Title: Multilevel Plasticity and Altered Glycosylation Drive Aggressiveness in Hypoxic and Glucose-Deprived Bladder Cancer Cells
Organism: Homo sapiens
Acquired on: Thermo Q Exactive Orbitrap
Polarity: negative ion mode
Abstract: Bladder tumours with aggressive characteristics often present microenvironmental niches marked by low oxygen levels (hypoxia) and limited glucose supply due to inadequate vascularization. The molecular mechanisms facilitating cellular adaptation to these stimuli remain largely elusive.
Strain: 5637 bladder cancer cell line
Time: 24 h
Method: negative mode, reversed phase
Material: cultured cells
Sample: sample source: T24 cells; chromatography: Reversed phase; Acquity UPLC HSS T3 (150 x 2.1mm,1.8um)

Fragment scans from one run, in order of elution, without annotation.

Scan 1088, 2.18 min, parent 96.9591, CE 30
Peak m/z	abundance
78.958	702
79.956	63
96.959	999

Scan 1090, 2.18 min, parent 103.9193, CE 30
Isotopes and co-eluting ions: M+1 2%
Peak m/z	abundance
59.013	29
69.918	18
87.924	26
103.919	999

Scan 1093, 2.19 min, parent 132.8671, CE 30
Peak m/z	abundance
92.913	20
96.969	25
103.919	25
115.003	29
132.867	999

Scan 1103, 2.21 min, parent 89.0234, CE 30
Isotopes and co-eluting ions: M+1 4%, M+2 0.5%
Peak m/z	abundance
59.013	28
71.009	29
71.013	32
89.023	999

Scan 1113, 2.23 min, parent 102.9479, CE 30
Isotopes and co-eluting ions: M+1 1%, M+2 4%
Peak m/z	abundance
52.718	88
59.013	999
69.694	96
87.924	749
94.719	99

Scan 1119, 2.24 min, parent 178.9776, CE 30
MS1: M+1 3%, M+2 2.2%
Peak m/z	abundance
90.997	667
104.927	35
134.987	999
178.978	96

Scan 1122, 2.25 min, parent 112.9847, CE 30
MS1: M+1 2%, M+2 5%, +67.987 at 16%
Peak m/z	abundance
68.995	999
112.985	35

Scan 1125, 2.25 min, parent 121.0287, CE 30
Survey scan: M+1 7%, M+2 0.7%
Peak m/z	abundance
61.987	39
69.044	30
93.034	188
121.029	999

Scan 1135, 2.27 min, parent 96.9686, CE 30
Peak m/z	abundance
78.958	999
79.956	78

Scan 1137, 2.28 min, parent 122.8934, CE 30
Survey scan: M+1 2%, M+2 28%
Peak m/z	abundance
78.997	879
87.924	225
94.992	460
95.013	232
122.893	999

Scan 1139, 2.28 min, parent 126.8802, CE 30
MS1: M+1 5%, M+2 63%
Peak m/z	abundance
50.897	55
54.446	55
54.469	53
55.863	68
64.166	59
85.223	72
126.880	999

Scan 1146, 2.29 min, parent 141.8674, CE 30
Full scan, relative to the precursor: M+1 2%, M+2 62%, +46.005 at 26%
Peak m/z	abundance
56.204	43
56.562	38
56.688	43
72.687	54
117.764	50
122.201	44
123.901	436
125.261	44
141.867	999

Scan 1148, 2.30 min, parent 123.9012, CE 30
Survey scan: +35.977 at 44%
Peak m/z	abundance
78.997	193
87.925	999
89.868	88
95.012	112
102.135	81
105.935	443
123.901	118

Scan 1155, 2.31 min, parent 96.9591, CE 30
Peak m/z	abundance
78.958	712
79.956	55
96.959	999

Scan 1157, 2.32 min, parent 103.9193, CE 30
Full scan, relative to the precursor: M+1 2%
Peak m/z	abundance
54.062	20
59.013	39
77.017	18
87.924	35
103.919	999

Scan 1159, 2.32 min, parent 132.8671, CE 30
Peak m/z	abundance
65.055	20
71.012	27
106.002	18
115.003	34
132.867	999

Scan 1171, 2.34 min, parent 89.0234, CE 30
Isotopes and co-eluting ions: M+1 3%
Peak m/z	abundance
59.013	29
69.092	19
71.013	26
89.023	999

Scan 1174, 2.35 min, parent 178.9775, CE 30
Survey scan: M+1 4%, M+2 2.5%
Peak m/z	abundance
90.997	717
104.927	47
134.987	999
178.977	115

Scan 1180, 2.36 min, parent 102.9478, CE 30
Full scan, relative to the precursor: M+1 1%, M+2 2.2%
Peak m/z	abundance
59.013	830
66.909	112
87.924	999

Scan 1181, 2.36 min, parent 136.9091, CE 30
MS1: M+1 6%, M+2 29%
Peak m/z	abundance
87.924	112
92.919	999
93.034	441
108.021	52
136.910	29

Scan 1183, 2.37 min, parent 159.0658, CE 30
Peak m/z	abundance
61.987	53
70.998	169
86.993	318
87.994	21
95.049	81
97.065	321
102.988	593
103.989	22
114.988	278
115.075	120
130.983	999
131.984	101
141.867	168
159.066	71

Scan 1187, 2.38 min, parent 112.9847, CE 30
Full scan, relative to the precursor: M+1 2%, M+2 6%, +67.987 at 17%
Peak m/z	abundance
68.995	999
112.985	32

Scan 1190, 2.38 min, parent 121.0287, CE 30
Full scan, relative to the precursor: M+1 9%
Peak m/z	abundance
61.987	45
85.090	32
93.033	120
121.029	999

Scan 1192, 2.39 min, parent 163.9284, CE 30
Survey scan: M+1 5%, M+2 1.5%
Peak m/z	abundance
61.987	346
77.038	45
87.924	92
93.034	37
96.969	25
103.919	35
108.937	25
121.029	999
136.932	254

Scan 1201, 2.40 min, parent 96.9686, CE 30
Peak m/z	abundance
78.958	999
79.956	86

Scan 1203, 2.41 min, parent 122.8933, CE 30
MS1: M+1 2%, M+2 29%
Peak m/z	abundance
78.997	999
87.924	231
94.992	183
95.013	447
122.894	933

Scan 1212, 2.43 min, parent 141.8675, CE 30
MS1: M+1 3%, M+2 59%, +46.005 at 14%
Peak m/z	abundance
59.715	43
83.457	57
84.677	47
123.901	447
141.868	999

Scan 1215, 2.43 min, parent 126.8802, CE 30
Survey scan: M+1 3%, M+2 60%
Peak m/z	abundance
81.969	59
126.880	999

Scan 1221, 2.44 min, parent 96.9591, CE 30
Peak m/z	abundance
78.958	686
79.956	51
96.959	999

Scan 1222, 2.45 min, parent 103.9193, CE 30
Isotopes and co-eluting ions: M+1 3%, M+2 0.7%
Peak m/z	abundance
53.174	16
53.474	17
53.677	17
63.486	22
87.924	82
103.919	999

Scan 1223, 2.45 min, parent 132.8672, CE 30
Peak m/z	abundance
61.998	17
71.013	18
85.864	16
96.969	24
108.090	18
115.003	29
132.867	999

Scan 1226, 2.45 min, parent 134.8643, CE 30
Peak m/z	abundance
90.924	35
90.997	192
91.922	26
134.865	999

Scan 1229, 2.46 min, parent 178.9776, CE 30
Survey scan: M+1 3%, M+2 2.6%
Peak m/z	abundance
90.997	692
104.927	36
134.987	999
178.978	111

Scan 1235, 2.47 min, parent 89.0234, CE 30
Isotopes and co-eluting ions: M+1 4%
Peak m/z	abundance
56.034	22
58.696	19
63.597	19
71.013	25
89.023	999

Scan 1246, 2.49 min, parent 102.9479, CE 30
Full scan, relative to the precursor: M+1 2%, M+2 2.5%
Peak m/z	abundance
56.080	88
57.034	85
59.013	167
73.975	88
84.010	94
85.929	115
87.924	999

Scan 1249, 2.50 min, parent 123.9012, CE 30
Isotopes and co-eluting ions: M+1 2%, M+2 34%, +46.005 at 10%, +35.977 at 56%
Peak m/z	abundance
78.997	233
87.924	999
91.956	86
94.992	155
105.935	231
123.901	178

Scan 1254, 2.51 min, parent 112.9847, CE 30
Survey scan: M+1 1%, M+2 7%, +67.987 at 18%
Peak m/z	abundance
68.995	999
112.985	29

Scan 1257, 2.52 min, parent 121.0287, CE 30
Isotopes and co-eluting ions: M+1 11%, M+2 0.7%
Peak m/z	abundance
50.636	18
67.987	24
68.654	22
73.247	25
93.034	101
103.313	31
106.241	23
121.029	999

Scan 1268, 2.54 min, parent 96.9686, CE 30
Peak m/z	abundance
78.958	999
79.956	97

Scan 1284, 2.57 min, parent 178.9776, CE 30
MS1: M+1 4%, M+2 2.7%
Peak m/z	abundance
90.997	693
104.927	33
134.987	999
178.978	104

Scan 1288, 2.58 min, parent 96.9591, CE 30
Peak m/z	abundance
78.958	652
79.956	50
96.959	999

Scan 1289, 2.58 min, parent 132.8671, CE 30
Peak m/z	abundance
68.909	17
80.933	19
115.003	32
132.867	999

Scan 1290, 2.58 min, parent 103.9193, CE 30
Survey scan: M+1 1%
Peak m/z	abundance
55.255	16
58.486	16
77.670	19
87.122	22
87.924	41
103.919	999

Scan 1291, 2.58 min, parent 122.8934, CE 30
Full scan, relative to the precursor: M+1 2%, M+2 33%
Peak m/z	abundance
78.997	769
87.924	297
94.992	391
95.013	371
105.935	91
122.893	999

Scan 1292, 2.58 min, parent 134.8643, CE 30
Peak m/z	abundance
80.928	17
86.061	17
90.924	29
90.997	155
103.919	19
112.135	19
134.865	999

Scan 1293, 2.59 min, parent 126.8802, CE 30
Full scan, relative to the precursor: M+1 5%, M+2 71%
Peak m/z	abundance
84.006	57
85.028	60
125.028	56
126.880	999

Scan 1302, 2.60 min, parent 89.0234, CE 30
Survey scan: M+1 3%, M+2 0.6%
Peak m/z	abundance
71.012	25
77.124	20
80.038	19
89.023	999

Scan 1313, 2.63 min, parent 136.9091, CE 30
Peak m/z	abundance
77.022	21
87.924	32
92.919	999
93.033	196
93.919	26
108.021	47
111.881	29
118.065	25

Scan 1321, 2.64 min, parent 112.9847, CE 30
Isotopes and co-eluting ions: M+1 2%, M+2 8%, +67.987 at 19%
Peak m/z	abundance
68.995	999
112.985	26

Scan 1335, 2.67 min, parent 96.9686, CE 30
Peak m/z	abundance
78.958	999
79.956	96

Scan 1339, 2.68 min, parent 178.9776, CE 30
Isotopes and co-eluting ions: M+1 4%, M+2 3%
Peak m/z	abundance
90.997	746
104.927	53
134.987	999
178.978	114

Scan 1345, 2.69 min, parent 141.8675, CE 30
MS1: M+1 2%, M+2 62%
Peak m/z	abundance
84.970	52
123.901	386
141.867	999

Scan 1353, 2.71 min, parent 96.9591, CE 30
Peak m/z	abundance
78.958	611
79.956	54
96.959	999

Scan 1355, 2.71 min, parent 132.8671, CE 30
Peak m/z	abundance
60.063	16
71.013	26
88.990	20
96.968	21
115.003	25
132.867	999

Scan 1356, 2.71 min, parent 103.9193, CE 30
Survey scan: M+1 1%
Peak m/z	abundance
55.991	19
61.987	28
87.924	47
103.919	999

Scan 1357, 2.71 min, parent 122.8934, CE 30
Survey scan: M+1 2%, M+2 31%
Peak m/z	abundance
67.089	79
78.997	966
87.924	178
94.992	383
95.013	221
105.935	150
122.893	999

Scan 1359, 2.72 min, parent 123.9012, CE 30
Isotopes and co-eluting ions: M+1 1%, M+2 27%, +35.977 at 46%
Peak m/z	abundance
68.976	91
78.997	242
87.924	999
105.935	276
111.975	102
121.029	123
123.901	216

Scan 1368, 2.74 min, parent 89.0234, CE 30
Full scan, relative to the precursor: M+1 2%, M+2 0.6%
Peak m/z	abundance
51.479	17
59.013	25
63.843	20
77.070	20
83.560	21
89.023	999

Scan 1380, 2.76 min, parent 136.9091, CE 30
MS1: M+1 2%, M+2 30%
Peak m/z	abundance
83.061	24
87.924	33
92.919	999
93.033	257
108.021	42

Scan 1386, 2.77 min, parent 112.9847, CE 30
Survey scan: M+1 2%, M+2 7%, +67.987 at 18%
Peak m/z	abundance
68.995	999
112.985	21

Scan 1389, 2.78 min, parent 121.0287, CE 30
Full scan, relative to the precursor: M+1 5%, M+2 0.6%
Peak m/z	abundance
50.001	16
50.026	15
57.063	16
61.987	29
93.033	107
106.949	22
111.893	20
121.029	999

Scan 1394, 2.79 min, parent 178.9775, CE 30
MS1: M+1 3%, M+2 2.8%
Peak m/z	abundance
90.997	639
104.927	59
134.987	999
178.978	102

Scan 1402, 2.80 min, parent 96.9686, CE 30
Peak m/z	abundance
78.958	999
79.956	80

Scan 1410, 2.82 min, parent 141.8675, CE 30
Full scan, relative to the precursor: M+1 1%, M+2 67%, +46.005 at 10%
Peak m/z	abundance
87.079	45
87.084	55
114.859	59
123.901	427
130.167	56
141.868	999

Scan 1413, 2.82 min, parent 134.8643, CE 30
Peak m/z	abundance
90.924	25
90.997	151
91.922	26
93.033	27
104.142	19
114.905	17
134.865	999

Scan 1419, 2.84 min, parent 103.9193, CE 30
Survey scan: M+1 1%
Peak m/z	abundance
54.632	21
63.580	23
87.924	45
102.084	23
103.919	999

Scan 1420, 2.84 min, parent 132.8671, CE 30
Peak m/z	abundance
53.992	14
115.003	17
124.939	18
132.867	999

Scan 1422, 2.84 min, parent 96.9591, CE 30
Peak m/z	abundance
78.958	608
79.956	57
96.959	999

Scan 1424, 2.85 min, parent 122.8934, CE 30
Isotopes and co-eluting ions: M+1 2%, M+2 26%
Peak m/z	abundance
76.981	78
78.997	999
87.924	200
94.992	467
95.013	207
101.069	81
105.935	129
122.893	893

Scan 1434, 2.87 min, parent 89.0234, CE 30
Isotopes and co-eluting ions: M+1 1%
Peak m/z	abundance
52.602	21
62.485	20
63.531	22
65.036	22
74.011	24
86.429	27
89.023	999

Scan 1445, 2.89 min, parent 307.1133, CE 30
Peak m/z	abundance
61.987	66
82.016	64
87.924	55
91.054	77
100.952	49
101.951	294
102.948	62
103.919	129
117.034	80
118.942	81
137.071	64
145.941	232
146.939	72
160.842	214
164.903	55
214.926	999
229.135	830
260.933	231

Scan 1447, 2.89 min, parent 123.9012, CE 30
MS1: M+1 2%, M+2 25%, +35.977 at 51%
Peak m/z	abundance
78.997	493
87.924	999
94.992	137
105.935	253
123.901	261

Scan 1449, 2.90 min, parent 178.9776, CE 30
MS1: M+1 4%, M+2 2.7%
Peak m/z	abundance
90.997	719
104.927	54
134.987	999
178.978	110

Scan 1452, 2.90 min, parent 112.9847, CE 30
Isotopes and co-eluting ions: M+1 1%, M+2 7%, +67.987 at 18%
Peak m/z	abundance
68.995	999
112.985	26
